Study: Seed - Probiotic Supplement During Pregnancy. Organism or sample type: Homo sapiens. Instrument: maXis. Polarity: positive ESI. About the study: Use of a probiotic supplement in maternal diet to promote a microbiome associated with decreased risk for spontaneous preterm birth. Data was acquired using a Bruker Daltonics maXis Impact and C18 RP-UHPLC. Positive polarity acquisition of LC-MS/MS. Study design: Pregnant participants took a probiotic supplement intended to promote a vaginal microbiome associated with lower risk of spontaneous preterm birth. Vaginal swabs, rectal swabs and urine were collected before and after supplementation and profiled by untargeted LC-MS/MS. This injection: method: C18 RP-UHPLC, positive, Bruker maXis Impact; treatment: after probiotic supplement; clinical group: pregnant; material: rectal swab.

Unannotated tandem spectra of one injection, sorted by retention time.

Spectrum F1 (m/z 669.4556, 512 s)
459.328 11
619.409 8
666.511 13
666.753 30
667.085 24
667.409 19
667.464 21
667.754 6
669.456 999

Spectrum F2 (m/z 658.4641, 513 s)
81.031 155
97.064 131
115.074 999
231.158 149
311.185 172
329.195 133
369.232 131
387.238 492
388.239 120
445.279 184
447.292 141
503.321 129
505.345 106
543.345 114
561.362 273
563.380 108
619.407 194
637.736 147
655.447 490
655.944 327
656.441 398
656.937 121

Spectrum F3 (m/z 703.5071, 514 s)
87.042 8
175.135 13
337.107 18
338.111 16
349.183 17
365.141 53
366.137 11
387.249 15
401.232 12
632.434 20
669.460 11
670.967 10
699.484 30
699.987 497
700.488 311
700.987 102
701.513 73
701.753 9
701.991 17
703.505 999

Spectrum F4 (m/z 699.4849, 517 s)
698.980 9
699.324 5
699.485 999

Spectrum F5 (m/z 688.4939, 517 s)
81.030 161
115.074 143
117.090 999
157.102 205
157.122 283
175.132 510
186.124 194
233.175 290
255.157 189
313.200 353
331.212 423
371.244 148
389.255 767
390.255 189
447.297 628
448.295 217
505.342 630
563.384 502
621.427 437
622.428 230
679.465 428
680.471 166

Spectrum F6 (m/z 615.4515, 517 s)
261.135 32
337.108 17
550.646 17
593.713 22
594.374 19
612.474 21
613.382 17
613.468 97
615.452 999

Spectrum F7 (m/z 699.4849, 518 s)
698.478 17
698.981 13
699.485 999

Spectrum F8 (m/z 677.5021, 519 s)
87.043 172
99.079 206
101.096 45
108.085 188
115.074 167
117.090 392
137.106 110
157.123 194
159.138 52
166.127 44
175.133 218
176.138 50
233.174 148
337.107 406
338.110 82
365.139 999
366.141 103
367.262 33
674.429 36
674.495 65
675.461 49
675.498 60

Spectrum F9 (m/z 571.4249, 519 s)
97.061 22
249.147 25
337.105 27
568.394 23
569.369 19
569.443 115
571.424 999

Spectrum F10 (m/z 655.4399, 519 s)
171.102 13
184.888 13
305.154 15
337.105 141
338.110 104
339.115 47
632.438 103
632.939 53
652.435 14
653.436 28
655.440 999

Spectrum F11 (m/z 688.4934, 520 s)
99.079 210
115.074 201
117.090 747
157.103 216
157.121 235
175.132 631
186.125 164
233.176 296
313.201 364
331.210 388
371.244 165
389.253 921
390.257 164
447.295 999
448.300 205
505.339 755
561.366 150
563.384 454
564.384 154
621.424 396
679.469 399
680.470 194

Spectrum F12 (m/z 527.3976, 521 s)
177.090 42
507.427 73
524.349 41
525.417 130
527.399 999
